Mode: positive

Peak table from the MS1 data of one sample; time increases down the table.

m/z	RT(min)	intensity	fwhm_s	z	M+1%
559.389	13.52	7.0e1	17	1	45
641.276	13.52	6.8e1	10	1	31
654.271	13.52	6.5e1	7	-	-
470.700	13.52	5.7e1	17	-	-
688.267	13.52	4.4e1	9	-	-
598.388	13.52	3.9e1	18	-	-
382.233	13.52	3.4e1	6	-	-
541.375	13.53	9.7e1	19	-	-
703.275	13.53	6.8e1	19	1	39
375.659	13.53	6.3e1	14	-	-
685.259	13.53	4.2e1	11	-	-
628.421	13.53	3.7e1	7	-	-
632.388	13.53	3.3e1	17	-	-
147.930	13.54	9.4e1	42	-	-
659.275	13.54	5.7e1	4	-	-
391.273	13.54	3.7e1	16	-	-
719.268	13.54	3.0e1	4	-	-
693.408	13.55	9.1e1	6	-	-
749.332	13.55	4.3e1	14	1	57
376.661	13.55	3.4e1	4	-	-
710.435	13.56	4.3e1	9	-	-
595.393	13.56	4.1e1	2	-	-
905.471	13.56	3.8e1	10	-	-
650.403	13.56	3.2e1	10	-	-
715.389	13.56	1.3e2	20	-	-
658.281	13.56	1.1e2	32	-	-
635.403	13.56	4.3e1	7	-	-
609.248	13.56	4.2e1	7	-	-
676.410	13.57	3.1e1	16	-	-
376.158	13.58	7.4e1	18	-	-
383.251	13.58	6.5e1	14	-	-
581.392	13.58	4.5e1	17	1	52
470.280	13.58	4.3e1	11	-	-
672.419	13.58	3.0e1	8	-	-
532.361	13.59	7.2e1	13	-	-
281.060	13.59	6.2e1	11	-	-
140.992	13.59	6.1e1	4	-	-
632.397	13.59	4.6e1	7	-	-
599.400	13.60	1.3e2	17	-	-
716.390	13.60	6.1e1	10	-	-
317.199	13.60	5.3e1	4	-	-
382.242	13.60	3.2e1	16	-	-
670.267	13.60	3.0e1	5	-	-
634.410	13.61	7.8e1	19	-	-
635.414	13.61	5.3e1	6	-	-
861.484	13.61	5.3e1	7	1	69
595.384	13.61	3.2e1	5	-	-
672.262	13.61	5.7e1	5	-	-
653.276	13.61	5.2e1	9	-	-
675.403	13.61	4.8e1	10	-	-
573.375	13.61	4.2e1	6	-	-
631.396	13.62	5.1e1	10	-	-
856.525	13.62	4.8e1	7	1	66
581.386	13.62	4.2e1	4	-	-
749.319	13.62	4.1e1	7	-	-
376.656	13.62	3.0e1	14	-	-
608.249	13.63	1.2e2	10	-	-
280.258	13.63	7.8e1	14	-	-
317.203	13.63	4.5e1	8	-	-
645.422	13.64	5.9e1	16	-	-
795.340	13.64	5.1e1	9	-	-
656.269	13.66	1.1e2	28	-	-
449.207	13.66	4.8e1	5	-	-
623.264	13.66	4.2e1	11	-	-
628.427	13.66	3.2e1	2	-	-
635.408	13.67	4.3e1	5	-	-
707.266	13.67	3.6e1	6	-	-
541.381	13.67	7.4e1	7	-	-
672.269	13.67	5.2e1	8	-	-
724.438	13.67	3.7e1	8	-	-
797.330	13.67	3.2e1	11	-	-
113.014	13.67	3.0e1	10	-	-
645.430	13.68	4.8e1	7	-	-
688.279	13.68	4.2e1	15	-	-
719.271	13.69	3.3e1	4	-	-
281.057	13.70	5.3e1	4	-	-
383.243	13.70	4.7e1	5	-	-
140.992	13.71	6.7e1	9	-	-
654.267	13.71	5.8e1	12	-	-
721.265	13.71	3.0e1	4	-	-
223.984	13.72	3.7e1	16	-	-
515.351	13.72	3.1e1	9	-	-
670.273	13.72	4.4e1	6	-	-
609.259	13.72	4.0e1	4	-	-
731.363	13.72	4.0e1	14	-	-
614.474	13.72	3.5e1	4	-	-
497.240	13.72	3.0e1	5	2	57
606.240	13.73	6.1e1	17	-	-
686.269	13.73	3.4e1	11	-	-
141.980	13.73	3.3e1	14	-	-
671.272	13.74	8.7e1	15	-	-
637.257	13.74	4.8e1	11	-	-
637.248	13.75	4.8e1	7	-	-
653.283	13.75	4.6e1	3	-	-
375.656	13.75	4.6e1	7	-	-
186.980	13.77	4.8e1	6	-	-
281.060	13.77	4.6e1	7	-	-
375.663	13.77	4.2e1	5	-	-
608.251	13.78	1.0e2	9	-	-
614.468	13.78	4.1e1	9	-	-
622.251	13.78	3.2e1	3	-	-
751.317	13.78	3.1e1	4	-	-
147.928	13.78	8.5e1	12	-	-
280.255	13.78	7.9e1	11	-	-
693.408	13.78	7.5e1	13	-	-
795.329	13.78	5.0e1	5	-	-
653.269	13.78	4.0e1	11	-	-
675.393	13.79	4.5e1	4	1	65
749.325	13.79	3.9e1	6	-	-
284.907	13.79	3.6e1	6	-	-
710.431	13.79	3.4e1	6	-	-
641.269	13.79	3.1e1	12	-	-
315.187	13.80	3.8e1	4	-	-
317.201	13.81	9.2e1	5	1	35
635.416	13.81	6.3e1	7	-	-
381.231	13.81	5.6e1	6	-	-
619.411	13.81	5.5e1	3	-	-
672.276	13.81	4.0e1	3	-	-
631.384	13.82	7.2e1	6	-	-
573.388	13.82	6.5e1	5	-	-
399.242	13.82	6.2e1	5	-	-
703.283	13.82	5.0e1	13	-	-
651.413	13.82	4.7e1	8	-	-
583.406	13.82	3.9e1	6	-	-
673.279	13.83	6.1e1	12	-	-
623.284	13.83	3.5e1	4	-	-
398.234	13.83	3.4e1	5	-	-
365.239	13.83	3.3e1	15	-	-
625.433	13.83	3.0e1	7	-	-
634.406	13.83	1.3e2	10	-	-
284.903	13.83	3.6e1	15	-	-
613.467	13.84	4.6e1	9	-	-
669.274	13.84	3.9e1	3	-	-
622.260	13.84	3.6e1	5	-	-
291.189	13.84	3.4e1	9	-	-
435.280	13.84	3.4e1	4	-	-
411.245	13.84	3.2e1	6	-	-
632.395	13.85	7.3e1	12	-	-
245.878	13.85	5.0e1	4	-	-
574.390	13.85	3.4e1	7	-	-
497.303	13.85	3.2e1	6	-	-
343.221	13.86	3.6e1	5	-	-
631.392	13.87	6.9e1	17	-	-
382.241	13.87	6.1e1	22	-	-
666.401	13.88	3.5e1	11	-	-
391.271	13.88	3.4e1	14	-	-
141.978	13.88	3.4e1	10	-	-
761.457	13.89	4.4e1	3	-	-
654.260	13.89	3.6e1	4	-	-
223.985	13.89	3.5e1	17	-	-
650.406	13.90	4.9e1	10	-	-
392.267	13.90	4.7e1	3	-	-
316.194	13.90	4.1e1	5	-	-
263.231	13.90	3.5e1	3	-	-
753.504	13.90	3.2e1	6	-	-
398.234	13.90	3.2e1	16	-	-
574.383	13.90	3.1e1	9	-	-
582.397	13.91	4.6e1	12	-	-
558.380	13.91	3.4e1	5	-	-
343.215	13.91	3.0e1	5	-	-
575.385	13.92	5.6e1	9	1	37
669.258	13.92	4.7e1	5	-	-
142.989	13.92	3.2e1	14	-	-
743.451	13.92	3.1e1	4	-	-
393.263	13.93	3.3e1	4	-	-
670.282	13.94	8.5e1	16	-	-
513.231	13.94	3.2e1	6	-	-
658.288	13.94	3.1e1	3	-	-
672.272	13.94	5.1e1	6	-	-
672.412	13.95	6.6e1	12	-	-
186.979	13.95	4.3e1	22	-	-
291.187	13.95	3.7e1	5	-	-
753.272	13.95	3.1e1	6	-	-
607.274	13.95	3.0e1	7	-	-
671.280	13.96	1.3e2	17	-	-
243.879	13.96	1.1e2	20	1	26
761.473	13.96	5.9e1	4	-	-
669.273	13.96	5.3e1	4	-	-
393.270	13.96	4.9e1	8	-	-
622.272	13.96	3.8e1	4	-	-
703.282	13.97	6.5e1	7	1	56
687.284	13.97	6.5e1	19	-	-
399.245	13.97	6.1e1	13	-	-
653.267	13.97	4.0e1	5	-	-
557.375	13.99	7.2e1	17	-	-
631.382	13.99	6.5e1	7	-	-
760.437	13.99	4.6e1	4	-	-
532.368	13.99	4.4e1	7	-	-
719.284	13.99	3.4e1	8	-	-
575.396	14.00	5.0e1	4	-	-
602.416	14.00	4.3e1	15	-	-
802.466	14.00	3.5e1	6	-	-
367.131	14.00	3.2e1	4	-	-
744.465	14.00	3.0e1	5	1	75
761.461	14.00	7.8e1	3	1	43
640.266	14.00	5.6e1	6	-	-
673.406	14.00	5.4e1	6	-	-
833.413	14.00	4.7e1	4	-	-
654.269	14.00	3.5e1	8	-	-
613.468	14.01	4.5e1	8	-	-
